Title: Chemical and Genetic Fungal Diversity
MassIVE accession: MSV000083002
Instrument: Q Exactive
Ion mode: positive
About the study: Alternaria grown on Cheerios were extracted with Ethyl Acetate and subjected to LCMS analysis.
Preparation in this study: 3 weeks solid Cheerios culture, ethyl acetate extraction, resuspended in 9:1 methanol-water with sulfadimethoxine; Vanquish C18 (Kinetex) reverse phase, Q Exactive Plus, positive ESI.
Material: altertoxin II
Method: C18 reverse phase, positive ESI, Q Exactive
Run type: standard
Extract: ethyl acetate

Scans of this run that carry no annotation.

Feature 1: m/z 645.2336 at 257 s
m/z 334.9955 (22), m/z 336.0038 (153), m/z 345.0164 (61), m/z 350.0554 (29), m/z 374.0558 (46), m/z 392.0663 (933), m/z 393.0693 (95), m/z 448.1289 (1000), m/z 449.1319 (126)

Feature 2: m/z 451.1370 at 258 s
m/z 280.9869 (33), m/z 336.0013 (36), m/z 337.0055 (118), m/z 338.0079 (189), m/z 339.0103 (32), m/z 346.0194 (42), m/z 347.0214 (103), m/z 351.0564 (25), m/z 352.0602 (40), m/z 376.0603 (56), m/z 393.0688 (249), m/z 394.0708 (1000), m/z 395.0731 (208), m/z 451.1361 (170)

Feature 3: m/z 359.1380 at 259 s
m/z 177.0883 (390), m/z 207.0990 (168), m/z 238.0162 (122), m/z 254.0697 (105), m/z 272.0807 (1000), m/z 273.0840 (85), m/z 277.0859 (60), m/z 278.0504 (181), m/z 290.0911 (310), m/z 295.0963 (291), m/z 313.1078 (44), m/z 318.1122 (70), m/z 319.0772 (102), m/z 337.0880 (74)

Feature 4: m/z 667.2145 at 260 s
m/z 163.0240 (131), m/z 336.0039 (126), m/z 345.0161 (45), m/z 374.0556 (37), m/z 392.0663 (948), m/z 393.0692 (97), m/z 448.1289 (1000), m/z 449.1319 (139), m/z 470.1106 (21), m/z 667.2152 (146)

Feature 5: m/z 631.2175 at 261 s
m/z 334.9961 (22), m/z 336.0041 (121), m/z 345.0164 (75), m/z 360.0401 (44), m/z 374.0565 (24), m/z 378.0507 (783), m/z 379.0530 (70), m/z 392.0664 (560), m/z 393.0684 (66), m/z 405.0749 (22), m/z 434.1133 (1000), m/z 435.1162 (122), m/z 448.1290 (527), m/z 449.1326 (70)

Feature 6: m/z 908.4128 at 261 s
m/z 336.0040 (89), m/z 392.0663 (732), m/z 393.0690 (100), m/z 407.2579 (106), m/z 443.2784 (95), m/z 448.1286 (1000), m/z 449.1315 (170), m/z 618.2502 (348), m/z 619.2544 (65), m/z 636.2601 (147), m/z 645.2738 (108), m/z 675.2834 (204), m/z 693.2943 (403), m/z 694.2968 (87)

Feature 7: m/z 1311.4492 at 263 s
m/z 163.0239 (82), m/z 336.0037 (79), m/z 345.0165 (27), m/z 374.0561 (22), m/z 392.0660 (797), m/z 393.0688 (85), m/z 446.1330 (26), m/z 448.1286 (1000), m/z 449.1316 (127), m/z 470.1109 (24), m/z 667.2152 (610), m/z 668.2184 (113)

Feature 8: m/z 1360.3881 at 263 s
m/z 392.0661 (414), m/z 448.1286 (366), m/z 521.0660 (103), m/z 539.0771 (197), m/z 674.1440 (325), m/z 698.1441 (105), m/z 715.1555 (109), m/z 716.1550 (1000), m/z 717.1602 (342), m/z 921.1372 (102), m/z 950.1755 (105), m/z 968.1859 (162), m/z 1163.2788 (359), m/z 1164.2804 (108)

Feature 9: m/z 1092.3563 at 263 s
m/z 334.9950 (21), m/z 336.0035 (145), m/z 345.0161 (63), m/z 350.0552 (24), m/z 374.0556 (40), m/z 392.0659 (854), m/z 393.0687 (85), m/z 448.1283 (1000), m/z 449.1313 (111)

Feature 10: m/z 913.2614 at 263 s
m/z 336.0038 (158), m/z 345.0163 (62), m/z 374.0558 (42), m/z 392.0662 (1000), m/z 393.0691 (119), m/z 447.1213 (77), m/z 448.1287 (988), m/z 449.1319 (159), m/z 521.0660 (47), m/z 539.0774 (75), m/z 674.1441 (124), m/z 698.1440 (39), m/z 716.1552 (631), m/z 717.1578 (148)

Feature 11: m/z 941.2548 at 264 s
m/z 336.0036 (128), m/z 345.0162 (48), m/z 350.0554 (20), m/z 374.0556 (37), m/z 392.0660 (852), m/z 393.0688 (97), m/z 448.1286 (1000), m/z 449.1317 (137)

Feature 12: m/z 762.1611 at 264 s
m/z 392.0663 (266), m/z 419.1270 (95), m/z 447.1210 (107), m/z 448.1284 (233), m/z 521.0663 (123), m/z 537.0620 (82), m/z 539.0778 (161), m/z 565.0561 (372), m/z 566.0592 (62), m/z 674.1442 (268), m/z 675.1474 (67), m/z 698.1454 (65), m/z 716.1553 (1000), m/z 717.1581 (263)

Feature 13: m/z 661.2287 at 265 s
m/z 296.0455 (162), m/z 314.0560 (83), m/z 336.0046 (114), m/z 365.0429 (85), m/z 370.1183 (502), m/z 379.0583 (83), m/z 390.0497 (150), m/z 392.0664 (779), m/z 393.0695 (99), m/z 446.1118 (81), m/z 448.1289 (1000), m/z 449.1319 (139), m/z 464.1239 (894), m/z 465.1265 (124)

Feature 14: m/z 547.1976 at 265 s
m/z 198.1126 (38), m/z 212.9724 (46), m/z 226.9507 (28), m/z 230.9828 (32), m/z 336.0035 (170), m/z 345.0170 (78), m/z 374.0552 (37), m/z 392.0662 (1000), m/z 393.0685 (115), m/z 425.2681 (40), m/z 448.1289 (997), m/z 449.1327 (167), m/z 451.2039 (34), m/z 529.2784 (31)

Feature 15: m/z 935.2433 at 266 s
m/z 218.0788 (225), m/z 392.0661 (132), m/z 393.0692 (82), m/z 448.1290 (164), m/z 449.1324 (92), m/z 469.1034 (67), m/z 539.0776 (127), m/z 541.2775 (609), m/z 561.0589 (250), m/z 674.1453 (200), m/z 716.1552 (453), m/z 717.1596 (123), m/z 738.1374 (1000), m/z 739.1397 (255)

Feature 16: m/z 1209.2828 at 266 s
m/z 392.0661 (95), m/z 448.1288 (92), m/z 513.0621 (74), m/z 521.0666 (48), m/z 537.0624 (54), m/z 539.0773 (63), m/z 565.0562 (1000), m/z 566.0589 (141), m/z 674.1445 (43), m/z 716.1554 (130), m/z 717.1615 (107), m/z 921.1379 (43), m/z 968.1867 (72), m/z 1163.2789 (95)

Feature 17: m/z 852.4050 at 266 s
m/z 229.1433 (84), m/z 245.0473 (83), m/z 300.0650 (98), m/z 301.0727 (85), m/z 313.0605 (122), m/z 336.0034 (126), m/z 340.0967 (147), m/z 392.0662 (1000), m/z 393.0692 (145), m/z 448.1288 (993), m/z 449.1313 (145), m/z 497.1704 (172), m/z 498.1776 (206), m/z 537.2025 (122)

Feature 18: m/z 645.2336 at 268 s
m/z 334.9955 (21), m/z 336.0039 (146), m/z 345.0167 (63), m/z 350.0555 (26), m/z 374.0559 (42), m/z 392.0663 (907), m/z 393.0689 (87), m/z 448.1289 (1000), m/z 449.1319 (122)

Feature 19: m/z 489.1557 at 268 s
m/z 278.9823 (32), m/z 334.9954 (32), m/z 336.0037 (195), m/z 345.0164 (95), m/z 350.0554 (42), m/z 374.0557 (59), m/z 391.0578 (38), m/z 392.0661 (1000), m/z 393.0689 (115), m/z 419.0898 (21), m/z 448.1286 (794), m/z 449.1318 (111)

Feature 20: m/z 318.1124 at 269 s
m/z 229.0747 (28), m/z 236.0582 (34), m/z 254.0696 (114), m/z 272.0806 (1000), m/z 273.0838 (64), m/z 277.0852 (30), m/z 290.0911 (295), m/z 295.0963 (158), m/z 313.1064 (22)

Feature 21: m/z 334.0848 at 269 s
m/z 158.9739 (82), m/z 176.9844 (37), m/z 213.9796 (37), m/z 252.0309 (63), m/z 270.0423 (588), m/z 271.0454 (45), m/z 288.0528 (648), m/z 289.0556 (54), m/z 292.9867 (38), m/z 293.0581 (1000), m/z 293.9932 (49), m/z 294.0610 (99), m/z 311.0687 (228), m/z 334.0846 (198)

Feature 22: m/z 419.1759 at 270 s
m/z 180.1022 (10), m/z 239.9957 (9), m/z 258.0064 (10), m/z 306.0060 (14), m/z 359.0684 (20), m/z 362.1044 (42), m/z 363.1127 (78), m/z 364.1162 (7), m/z 377.0792 (64), m/z 378.0889 (13), m/z 400.2160 (8), m/z 401.0798 (33), m/z 401.1855 (8), m/z 419.1754 (1000)

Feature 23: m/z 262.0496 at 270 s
m/z 56.9651 (447), m/z 97.9914 (307), m/z 116.0020 (264), m/z 139.0180 (72), m/z 179.9958 (34), m/z 198.0075 (332), m/z 205.0865 (32), m/z 216.0180 (1000), m/z 217.0214 (36), m/z 221.0233 (104), m/z 230.0473 (53), m/z 234.0289 (136), m/z 239.0338 (174), m/z 262.0503 (34)

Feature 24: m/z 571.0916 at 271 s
m/z 212.9718 (45), m/z 226.9514 (53), m/z 230.9824 (53), m/z 303.0653 (76), m/z 391.9974 (57), m/z 455.0085 (35), m/z 473.0191 (36), m/z 496.0128 (57), m/z 497.0191 (809), m/z 498.0227 (111), m/z 515.0289 (64), m/z 553.0824 (393), m/z 554.0840 (64), m/z 571.0922 (1000)

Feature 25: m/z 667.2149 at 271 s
m/z 163.0239 (142), m/z 336.0039 (131), m/z 345.0162 (47), m/z 374.0560 (35), m/z 392.0662 (962), m/z 393.0688 (106), m/z 448.1288 (1000), m/z 449.1316 (134), m/z 470.1109 (20), m/z 667.2153 (138)

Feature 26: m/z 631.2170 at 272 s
m/z 334.9967 (28), m/z 336.0042 (115), m/z 336.0414 (23), m/z 345.0165 (82), m/z 360.0401 (43), m/z 374.0558 (27), m/z 378.0506 (735), m/z 379.0541 (65), m/z 392.0663 (546), m/z 393.0698 (62), m/z 434.1133 (1000), m/z 435.1160 (113), m/z 448.1289 (481), m/z 449.1326 (81)

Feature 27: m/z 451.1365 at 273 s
m/z 280.9872 (31), m/z 336.0014 (37), m/z 337.0053 (117), m/z 338.0081 (193), m/z 339.0103 (34), m/z 346.0194 (42), m/z 347.0212 (96), m/z 352.0603 (39), m/z 376.0603 (58), m/z 392.0653 (26), m/z 393.0689 (259), m/z 394.0708 (1000), m/z 395.0731 (225), m/z 451.1361 (178)

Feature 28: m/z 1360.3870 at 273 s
m/z 392.0661 (438), m/z 448.1285 (374), m/z 521.0662 (118), m/z 539.0771 (205), m/z 674.1440 (338), m/z 698.1437 (104), m/z 715.1550 (108), m/z 716.1549 (1000), m/z 717.1601 (311), m/z 921.1373 (117), m/z 950.1752 (103), m/z 967.1793 (84), m/z 968.1857 (153), m/z 1163.2791 (372)

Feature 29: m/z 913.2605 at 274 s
m/z 336.0039 (137), m/z 345.0166 (53), m/z 374.0556 (38), m/z 392.0662 (891), m/z 393.0689 (99), m/z 447.1217 (73), m/z 448.1287 (1000), m/z 449.1318 (143), m/z 521.0663 (44), m/z 539.0773 (64), m/z 674.1442 (126), m/z 698.1442 (36), m/z 716.1551 (663), m/z 717.1576 (134)

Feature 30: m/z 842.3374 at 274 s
m/z 336.0046 (79), m/z 345.0168 (23), m/z 392.0664 (608), m/z 393.0697 (87), m/z 447.1369 (21), m/z 448.1290 (1000), m/z 449.1316 (170)

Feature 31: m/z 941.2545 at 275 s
m/z 334.9955 (21), m/z 336.0038 (137), m/z 345.0165 (55), m/z 350.0555 (23), m/z 374.0559 (39), m/z 392.0662 (873), m/z 393.0690 (102), m/z 448.1287 (1000), m/z 449.1318 (150)

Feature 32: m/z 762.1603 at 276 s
m/z 392.0663 (233), m/z 419.1275 (87), m/z 447.1208 (99), m/z 448.1286 (223), m/z 521.0668 (113), m/z 537.0620 (75), m/z 539.0778 (153), m/z 565.0561 (354), m/z 566.0590 (57), m/z 674.1448 (228), m/z 675.1481 (61), m/z 698.1443 (64), m/z 716.1553 (1000), m/z 717.1583 (248)

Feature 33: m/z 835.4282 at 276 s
m/z 270.0788 (477), m/z 287.0813 (228), m/z 308.0941 (268), m/z 309.1012 (235), m/z 323.1177 (461), m/z 341.1284 (208), m/z 392.0663 (688), m/z 448.1281 (614), m/z 466.1756 (214), m/z 467.1837 (1000), m/z 468.1876 (169), m/z 488.1967 (137), m/z 520.2231 (962), m/z 521.2258 (191)

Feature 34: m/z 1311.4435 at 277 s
m/z 163.0238 (80), m/z 336.0036 (84), m/z 345.0165 (29), m/z 374.0556 (23), m/z 392.0660 (837), m/z 393.0688 (90), m/z 446.1331 (22), m/z 448.1285 (1000), m/z 449.1316 (119), m/z 470.1113 (23), m/z 667.2151 (580), m/z 668.2183 (101)

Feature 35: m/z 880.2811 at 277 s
m/z 336.0035 (101), m/z 345.0164 (45), m/z 374.0551 (29), m/z 392.0663 (769), m/z 393.0686 (100), m/z 448.1288 (1000), m/z 449.1320 (157)

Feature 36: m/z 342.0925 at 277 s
m/z 105.0337 (27), m/z 163.0753 (45), m/z 166.9817 (34), m/z 222.0053 (78), m/z 243.9726 (22), m/z 277.0541 (60), m/z 278.0502 (1000), m/z 279.0522 (117), m/z 296.0611 (91), m/z 301.0664 (117), m/z 318.0806 (33), m/z 319.0768 (573), m/z 320.0794 (74), m/z 342.0923 (156)

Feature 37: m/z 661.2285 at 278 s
m/z 296.0449 (156), m/z 314.0558 (94), m/z 324.1249 (130), m/z 365.0431 (89), m/z 370.1182 (584), m/z 379.0577 (92), m/z 390.0505 (186), m/z 392.0664 (612), m/z 446.1136 (84), m/z 448.1288 (742), m/z 449.1324 (104), m/z 464.1238 (1000), m/z 465.1264 (134), m/z 560.2158 (94)

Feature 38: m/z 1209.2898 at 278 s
m/z 392.0663 (73), m/z 448.1287 (78), m/z 513.0615 (70), m/z 521.0671 (41), m/z 537.0621 (48), m/z 539.0769 (54), m/z 565.0560 (1000), m/z 566.0588 (161), m/z 674.1432 (44), m/z 716.1550 (129), m/z 717.1615 (111), m/z 968.1849 (63), m/z 1163.2793 (99), m/z 1164.2798 (42)

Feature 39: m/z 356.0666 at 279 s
m/z 212.9718 (136), m/z 226.9512 (207), m/z 230.9825 (72), m/z 235.9878 (135), m/z 240.9668 (215), m/z 253.9984 (924), m/z 255.0010 (58), m/z 258.9773 (39), m/z 272.0091 (540), m/z 273.0115 (34), m/z 295.0247 (81), m/z 310.0594 (33), m/z 328.0714 (1000), m/z 329.0736 (94)

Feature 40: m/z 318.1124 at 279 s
m/z 229.0747 (27), m/z 236.0580 (36), m/z 254.0696 (115), m/z 272.0807 (1000), m/z 273.0841 (66), m/z 277.0855 (32), m/z 283.0753 (30), m/z 290.0911 (302), m/z 295.0965 (159), m/z 301.0857 (90)

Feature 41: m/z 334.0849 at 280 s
m/z 158.9740 (78), m/z 185.0710 (250), m/z 213.0659 (138), m/z 213.9797 (51), m/z 252.0308 (65), m/z 270.0424 (610), m/z 288.0529 (673), m/z 289.0559 (54), m/z 292.9889 (53), m/z 293.0582 (1000), m/z 293.9934 (66), m/z 294.0611 (89), m/z 311.0688 (236), m/z 334.0833 (193)

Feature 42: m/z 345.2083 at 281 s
m/z 95.0491 (26), m/z 123.0441 (26), m/z 145.1014 (46), m/z 173.1325 (37), m/z 181.9899 (140), m/z 200.0005 (111), m/z 209.9849 (33), m/z 223.0162 (24), m/z 224.0005 (1000), m/z 225.0033 (82), m/z 265.0269 (23), m/z 308.0215 (219), m/z 309.0251 (26), m/z 327.1956 (37)

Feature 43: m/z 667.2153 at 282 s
m/z 163.0241 (131), m/z 336.0040 (117), m/z 345.0163 (42), m/z 374.0554 (31), m/z 392.0666 (864), m/z 393.0693 (91), m/z 448.1291 (1000), m/z 449.1320 (124), m/z 470.1116 (24), m/z 667.2159 (132)

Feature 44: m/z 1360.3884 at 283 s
m/z 392.0662 (398), m/z 447.1212 (80), m/z 448.1285 (372), m/z 521.0663 (109), m/z 539.0774 (192), m/z 674.1440 (320), m/z 698.1441 (105), m/z 715.1550 (101), m/z 716.1549 (1000), m/z 717.1602 (321), m/z 921.1373 (104), m/z 950.1763 (97), m/z 968.1859 (160), m/z 1163.2791 (377)

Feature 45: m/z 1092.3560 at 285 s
m/z 334.9954 (23), m/z 336.0035 (145), m/z 345.0161 (62), m/z 350.0552 (24), m/z 374.0555 (44), m/z 392.0659 (875), m/z 393.0686 (85), m/z 448.1283 (1000), m/z 449.1313 (120)

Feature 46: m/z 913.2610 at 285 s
m/z 336.0039 (145), m/z 345.0163 (59), m/z 374.0558 (42), m/z 392.0662 (933), m/z 393.0690 (122), m/z 447.1217 (79), m/z 448.1287 (1000), m/z 449.1319 (161), m/z 521.0659 (44), m/z 539.0774 (65), m/z 674.1443 (129), m/z 698.1442 (35), m/z 716.1553 (626), m/z 717.1579 (157)

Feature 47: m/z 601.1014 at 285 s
m/z 289.0497 (41), m/z 315.0649 (83), m/z 448.1288 (46), m/z 501.0870 (56), m/z 509.0188 (109), m/z 528.0760 (68), m/z 529.0807 (51), m/z 545.0433 (192), m/z 554.0893 (71), m/z 555.0580 (79), m/z 565.0806 (67), m/z 566.0885 (48), m/z 570.0835 (73), m/z 601.1090 (1000)

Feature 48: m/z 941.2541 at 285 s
m/z 336.0035 (138), m/z 345.0163 (50), m/z 350.0554 (22), m/z 374.0556 (36), m/z 392.0660 (827), m/z 393.0688 (94), m/z 448.1285 (1000), m/z 449.1316 (131)

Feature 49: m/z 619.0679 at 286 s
m/z 298.0622 (90), m/z 299.0696 (99), m/z 315.0650 (181), m/z 316.0705 (38), m/z 448.1284 (39), m/z 509.0189 (281), m/z 510.0231 (53), m/z 544.9956 (62), m/z 548.0796 (58), m/z 565.0812 (216), m/z 566.0880 (169), m/z 601.0583 (1000), m/z 602.0615 (197), m/z 619.0678 (678)

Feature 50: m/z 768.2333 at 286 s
m/z 261.0910 (32), m/z 303.1014 (246), m/z 304.1047 (31), m/z 392.0669 (63), m/z 448.1288 (77), m/z 497.0558 (109), m/z 571.1284 (1000), m/z 572.1312 (207)

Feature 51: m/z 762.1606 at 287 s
m/z 392.0664 (339), m/z 419.1273 (77), m/z 447.1211 (95), m/z 448.1287 (314), m/z 449.1322 (74), m/z 521.0672 (107), m/z 537.0616 (70), m/z 539.0783 (146), m/z 565.0561 (335), m/z 566.0588 (69), m/z 674.1444 (228), m/z 698.1442 (69), m/z 716.1555 (1000), m/z 717.1583 (253)

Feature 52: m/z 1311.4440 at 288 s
m/z 163.0239 (85), m/z 336.0037 (90), m/z 345.0162 (32), m/z 374.0557 (24), m/z 390.0708 (21), m/z 392.0661 (849), m/z 393.0688 (87), m/z 446.1334 (22), m/z 448.1286 (1000), m/z 449.1317 (126), m/z 470.1107 (22), m/z 667.2153 (542), m/z 668.2185 (97)

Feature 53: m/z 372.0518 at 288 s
m/z 129.0547 (31), m/z 147.0652 (41), m/z 287.0699 (31), m/z 299.0692 (26), m/z 315.0652 (401), m/z 316.0699 (187), m/z 317.0727 (64), m/z 325.0441 (21), m/z 331.0377 (41), m/z 332.0454 (50), m/z 353.0393 (1000), m/z 354.0424 (358), m/z 355.0448 (26), m/z 372.0537 (243)

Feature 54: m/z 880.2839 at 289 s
m/z 336.0041 (116), m/z 345.0171 (40), m/z 374.0553 (28), m/z 392.0664 (805), m/z 393.0692 (96), m/z 401.0630 (29), m/z 448.1290 (1000), m/z 449.1326 (136)

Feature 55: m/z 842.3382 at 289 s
m/z 336.0042 (71), m/z 345.0157 (30), m/z 374.0559 (22), m/z 392.0665 (708), m/z 393.0693 (105), m/z 446.1337 (24), m/z 448.1291 (1000), m/z 449.1322 (181), m/z 627.2473 (32)

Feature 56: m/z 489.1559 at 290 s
m/z 278.9825 (31), m/z 334.9957 (32), m/z 336.0038 (195), m/z 345.0164 (94), m/z 350.0555 (39), m/z 374.0556 (60), m/z 391.0583 (34), m/z 392.0663 (1000), m/z 393.0690 (114), m/z 419.0901 (20), m/z 448.1288 (851), m/z 449.1318 (119)

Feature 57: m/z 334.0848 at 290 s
m/z 158.9739 (90), m/z 176.9847 (42), m/z 213.9797 (61), m/z 252.0308 (62), m/z 270.0424 (606), m/z 271.0452 (43), m/z 288.0530 (668), m/z 289.0558 (50), m/z 292.9865 (68), m/z 293.0582 (1000), m/z 293.9933 (86), m/z 294.0611 (99), m/z 311.0689 (230), m/z 334.0847 (230)

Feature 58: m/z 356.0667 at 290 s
m/z 212.9719 (139), m/z 226.9512 (221), m/z 230.9826 (71), m/z 235.9878 (137), m/z 240.9668 (215), m/z 253.9985 (916), m/z 255.0012 (63), m/z 258.9776 (31), m/z 272.0091 (555), m/z 273.0117 (36), m/z 295.0248 (91), m/z 310.0598 (35), m/z 328.0714 (1000), m/z 329.0737 (103)

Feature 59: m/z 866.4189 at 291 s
m/z 245.0471 (66), m/z 292.0756 (73), m/z 300.0655 (146), m/z 313.0605 (68), m/z 336.0037 (113), m/z 354.1125 (224), m/z 392.0664 (951), m/z 393.0693 (118), m/z 448.1290 (1000), m/z 449.1318 (150), m/z 472.2116 (82), m/z 497.1712 (108), m/z 498.1779 (127), m/z 551.2184 (75)

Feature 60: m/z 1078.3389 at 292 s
m/z 278.9821 (25), m/z 334.9955 (30), m/z 336.0039 (174), m/z 345.0164 (92), m/z 350.0553 (26), m/z 374.0561 (47), m/z 378.0504 (457), m/z 379.0533 (53), m/z 392.0662 (938), m/z 393.0689 (99), m/z 434.1132 (629), m/z 435.1160 (67), m/z 448.1287 (1000), m/z 449.1320 (133)

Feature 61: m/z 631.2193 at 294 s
m/z 334.9955 (27), m/z 336.0044 (116), m/z 336.0412 (25), m/z 345.0162 (75), m/z 360.0397 (39), m/z 374.0562 (25), m/z 378.0505 (729), m/z 379.0535 (66), m/z 392.0663 (553), m/z 393.0691 (66), m/z 434.1131 (1000), m/z 435.1161 (138), m/z 448.1288 (504), m/z 449.1317 (76)

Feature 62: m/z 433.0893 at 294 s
m/z 278.9822 (63), m/z 334.9955 (53), m/z 336.0039 (220), m/z 345.0165 (162), m/z 350.0559 (48), m/z 378.0505 (419), m/z 384.0600 (282), m/z 385.0663 (108), m/z 392.0662 (820), m/z 393.0695 (98), m/z 401.0628 (308), m/z 402.0703 (792), m/z 403.0757 (173), m/z 433.0890 (1000)

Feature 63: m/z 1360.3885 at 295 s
m/z 392.0663 (396), m/z 448.1286 (332), m/z 521.0666 (113), m/z 539.0773 (201), m/z 674.1441 (345), m/z 698.1439 (97), m/z 715.1555 (102), m/z 716.1550 (1000), m/z 717.1602 (336), m/z 921.1372 (110), m/z 950.1797 (93), m/z 968.1877 (151), m/z 1163.2799 (365), m/z 1164.2821 (84)

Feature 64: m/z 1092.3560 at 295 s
m/z 336.0036 (129), m/z 345.0162 (54), m/z 350.0551 (23), m/z 374.0556 (41), m/z 392.0660 (807), m/z 393.0688 (87), m/z 448.1284 (1000), m/z 449.1315 (136)

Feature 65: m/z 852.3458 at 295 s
m/z 185.1326 (146), m/z 186.1405 (318), m/z 307.0135 (164), m/z 335.0084 (140), m/z 391.0714 (393), m/z 392.0677 (629), m/z 393.0696 (101), m/z 437.1648 (253), m/z 448.1288 (548), m/z 449.1320 (123), m/z 515.1964 (289), m/z 577.2117 (1000), m/z 578.2149 (212), m/z 637.2322 (152)

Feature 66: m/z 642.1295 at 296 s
m/z 263.0701 (41), m/z 291.0652 (56), m/z 305.0807 (115), m/z 390.0714 (143), m/z 422.0082 (32), m/z 446.1337 (168), m/z 499.0346 (77), m/z 527.0299 (137), m/z 540.0743 (59), m/z 554.0946 (30), m/z 583.0920 (101), m/z 601.1027 (1000), m/z 602.1060 (230), m/z 642.1291 (44)

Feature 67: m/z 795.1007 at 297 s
m/z 263.0703 (157), m/z 291.0652 (93), m/z 305.0807 (146), m/z 315.0650 (52), m/z 374.9946 (79), m/z 392.0662 (91), m/z 394.0130 (58), m/z 417.9768 (75), m/z 448.1289 (94), m/z 599.1075 (119), m/z 736.0657 (100), m/z 754.0753 (1000), m/z 755.0784 (357), m/z 795.1024 (106)

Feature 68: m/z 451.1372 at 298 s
m/z 185.0420 (53), m/z 280.9871 (31), m/z 336.0015 (38), m/z 337.0053 (128), m/z 338.0079 (217), m/z 339.0104 (34), m/z 346.0194 (45), m/z 347.0212 (99), m/z 352.0598 (43), m/z 376.0603 (55), m/z 393.0689 (263), m/z 394.0707 (1000), m/z 395.0730 (209), m/z 451.1361 (159)

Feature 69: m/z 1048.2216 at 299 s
m/z 331.0598 (489), m/z 392.0662 (427), m/z 448.1287 (287), m/z 449.1361 (282), m/z 554.0894 (569), m/z 564.0731 (367), m/z 572.0996 (764), m/z 582.0840 (1000), m/z 583.0894 (327), m/z 600.0948 (619), m/z 700.1599 (771), m/z 833.1080 (459), m/z 851.1174 (943), m/z 1048.2250 (675)

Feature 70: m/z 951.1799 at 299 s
m/z 263.0704 (91), m/z 291.0650 (57), m/z 305.0805 (102), m/z 392.0666 (102), m/z 448.1287 (133), m/z 527.0295 (58), m/z 583.0914 (78), m/z 601.1027 (773), m/z 602.1063 (146), m/z 642.1287 (113), m/z 736.0658 (114), m/z 754.0749 (1000), m/z 755.0779 (241), m/z 795.1022 (131)

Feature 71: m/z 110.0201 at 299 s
m/z 67.0544 (50), m/z 77.9987 (83), m/z 81.0699 (20), m/z 82.0651 (33), m/z 83.0491 (22), m/z 87.0040 (1000), m/z 96.0093 (129), m/z 99.0134 (32), m/z 110.0200 (126)

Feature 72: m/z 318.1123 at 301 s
m/z 185.0710 (47), m/z 229.0748 (27), m/z 236.0581 (35), m/z 254.0696 (116), m/z 272.0806 (1000), m/z 273.0840 (61), m/z 277.0856 (40), m/z 290.0911 (280), m/z 295.0963 (195), m/z 313.1070 (27), m/z 318.1138 (20)

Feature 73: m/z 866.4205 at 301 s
m/z 229.1435 (87), m/z 245.0470 (86), m/z 300.0654 (129), m/z 301.0722 (45), m/z 313.0604 (63), m/z 336.0040 (107), m/z 392.0663 (917), m/z 393.0690 (112), m/z 423.1328 (79), m/z 424.1407 (69), m/z 448.1288 (1000), m/z 449.1320 (148), m/z 497.1707 (225), m/z 498.1779 (307)

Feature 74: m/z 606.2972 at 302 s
m/z 251.0601 (288), m/z 266.0835 (456), m/z 270.0786 (672), m/z 296.0943 (1000), m/z 309.1017 (811), m/z 312.0766 (348), m/z 392.0664 (544), m/z 409.2553 (308), m/z 448.1265 (576), m/z 467.1831 (555), m/z 476.1965 (276), m/z 478.1750 (455), m/z 493.1986 (467), m/z 506.2072 (843)

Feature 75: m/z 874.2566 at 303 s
m/z 336.0039 (99), m/z 345.0165 (43), m/z 354.0723 (26), m/z 367.0810 (140), m/z 380.0875 (25), m/z 392.0664 (685), m/z 393.0688 (68), m/z 408.1200 (44), m/z 425.1232 (74), m/z 426.1307 (1000), m/z 427.1339 (132), m/z 448.1289 (798), m/z 449.1319 (105), m/z 677.1530 (83)

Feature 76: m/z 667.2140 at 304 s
m/z 163.0239 (135), m/z 336.0036 (122), m/z 345.0165 (41), m/z 374.0561 (32), m/z 392.0661 (862), m/z 393.0690 (87), m/z 448.1287 (1000), m/z 449.1317 (122), m/z 470.1090 (21), m/z 667.2150 (132)

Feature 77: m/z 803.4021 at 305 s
m/z 198.1490 (197), m/z 240.0683 (140), m/z 270.0788 (957), m/z 296.0942 (188), m/z 309.1019 (144), m/z 392.0663 (836), m/z 393.0696 (141), m/z 409.1904 (171), m/z 448.1275 (668), m/z 449.1740 (178), m/z 466.1763 (313), m/z 467.1835 (1000), m/z 468.1867 (162), m/z 506.2077 (342)

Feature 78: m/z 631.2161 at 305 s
m/z 334.9964 (28), m/z 336.0042 (121), m/z 345.0168 (75), m/z 360.0397 (51), m/z 378.0507 (761), m/z 379.0532 (85), m/z 392.0664 (568), m/z 393.0700 (69), m/z 416.1276 (68), m/z 434.1132 (1000), m/z 435.1159 (130), m/z 448.1289 (522), m/z 449.1319 (78), m/z 571.0929 (23)

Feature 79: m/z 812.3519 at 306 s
m/z 307.0138 (67), m/z 336.0036 (67), m/z 391.0706 (149), m/z 392.0669 (501), m/z 393.0693 (122), m/z 400.1332 (66), m/z 445.1906 (192), m/z 448.1288 (569), m/z 449.1320 (169), m/z 475.2001 (74), m/z 597.2386 (203), m/z 614.2361 (56), m/z 615.2478 (1000), m/z 616.2513 (206)

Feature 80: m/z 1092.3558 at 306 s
m/z 278.9820 (20), m/z 334.9951 (22), m/z 336.0035 (159), m/z 345.0161 (64), m/z 350.0552 (26), m/z 374.0555 (47), m/z 392.0659 (896), m/z 393.0685 (95), m/z 448.1283 (1000), m/z 449.1313 (135)

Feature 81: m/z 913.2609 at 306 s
m/z 336.0037 (152), m/z 345.0162 (59), m/z 374.0559 (46), m/z 392.0661 (974), m/z 393.0690 (115), m/z 447.1214 (78), m/z 448.1286 (1000), m/z 449.1318 (141), m/z 521.0662 (47), m/z 539.0771 (73), m/z 674.1438 (134), m/z 698.1443 (41), m/z 716.1549 (666), m/z 717.1577 (145)

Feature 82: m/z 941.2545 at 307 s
m/z 336.0037 (129), m/z 345.0164 (48), m/z 350.0554 (21), m/z 374.0556 (37), m/z 392.0661 (821), m/z 393.0688 (95), m/z 448.1285 (1000), m/z 449.1317 (144)

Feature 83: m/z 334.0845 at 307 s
m/z 158.9739 (82), m/z 213.9797 (69), m/z 231.9902 (42), m/z 252.0306 (61), m/z 270.0423 (593), m/z 271.0450 (44), m/z 288.0528 (643), m/z 289.0559 (49), m/z 292.9880 (73), m/z 293.0581 (1000), m/z 293.9931 (114), m/z 294.0611 (96), m/z 311.0687 (207), m/z 334.0835 (309)

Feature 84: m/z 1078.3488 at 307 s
m/z 334.9956 (29), m/z 336.0041 (150), m/z 345.0164 (88), m/z 350.0551 (25), m/z 360.0400 (25), m/z 374.0558 (37), m/z 378.0505 (436), m/z 379.0535 (43), m/z 392.0662 (915), m/z 393.0692 (120), m/z 434.1131 (633), m/z 435.1160 (73), m/z 448.1288 (1000), m/z 449.1320 (167)

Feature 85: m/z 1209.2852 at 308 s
m/z 392.0662 (107), m/z 448.1285 (102), m/z 513.0618 (81), m/z 521.0662 (48), m/z 537.0630 (45), m/z 539.0773 (64), m/z 564.0634 (38), m/z 565.0561 (1000), m/z 566.0594 (130), m/z 674.1427 (41), m/z 716.1558 (127), m/z 717.1614 (103), m/z 968.1857 (65), m/z 1163.2810 (92)

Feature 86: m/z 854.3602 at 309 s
m/z 307.0137 (151), m/z 335.0082 (99), m/z 336.0031 (115), m/z 390.0706 (96), m/z 391.0709 (456), m/z 392.0671 (818), m/z 393.0700 (157), m/z 432.0975 (67), m/z 446.1340 (124), m/z 448.1290 (1000), m/z 449.1320 (268), m/z 597.2382 (241), m/z 657.2588 (536), m/z 658.2635 (100)

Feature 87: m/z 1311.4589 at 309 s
m/z 163.0239 (84), m/z 336.0037 (82), m/z 345.0162 (30), m/z 374.0558 (26), m/z 392.0661 (813), m/z 393.0687 (82), m/z 446.1331 (24), m/z 448.1286 (1000), m/z 449.1317 (118), m/z 470.1107 (23), m/z 667.2152 (640), m/z 668.2183 (112)

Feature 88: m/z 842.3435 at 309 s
m/z 336.0038 (102), m/z 345.0148 (29), m/z 374.0550 (30), m/z 390.0717 (31), m/z 391.0669 (21), m/z 392.0663 (794), m/z 393.0690 (112), m/z 446.1306 (40), m/z 448.1290 (1000), m/z 449.1322 (207), m/z 450.1350 (26), m/z 585.2350 (35), m/z 644.2468 (52), m/z 645.2563 (50)

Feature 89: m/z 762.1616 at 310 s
m/z 392.0663 (361), m/z 393.0689 (112), m/z 419.1279 (78), m/z 447.1216 (97), m/z 448.1286 (342), m/z 449.1322 (133), m/z 521.0671 (107), m/z 537.0626 (73), m/z 539.0778 (156), m/z 565.0560 (378), m/z 674.1440 (264), m/z 675.1471 (66), m/z 716.1552 (1000), m/z 717.1581 (268)

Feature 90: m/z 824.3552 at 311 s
m/z 336.0039 (93), m/z 345.0165 (35), m/z 374.0560 (25), m/z 392.0663 (752), m/z 393.0690 (97), m/z 448.1288 (1000), m/z 449.1320 (156), m/z 489.1578 (23)

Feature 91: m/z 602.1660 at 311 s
m/z 155.0703 (65), m/z 165.0547 (1000), m/z 166.0579 (75), m/z 179.0703 (247), m/z 180.0736 (24), m/z 206.0813 (140), m/z 207.0653 (352), m/z 208.0688 (35), m/z 224.0918 (105), m/z 234.0761 (29), m/z 252.0867 (201), m/z 315.0651 (85), m/z 332.0634 (26), m/z 333.0754 (119)
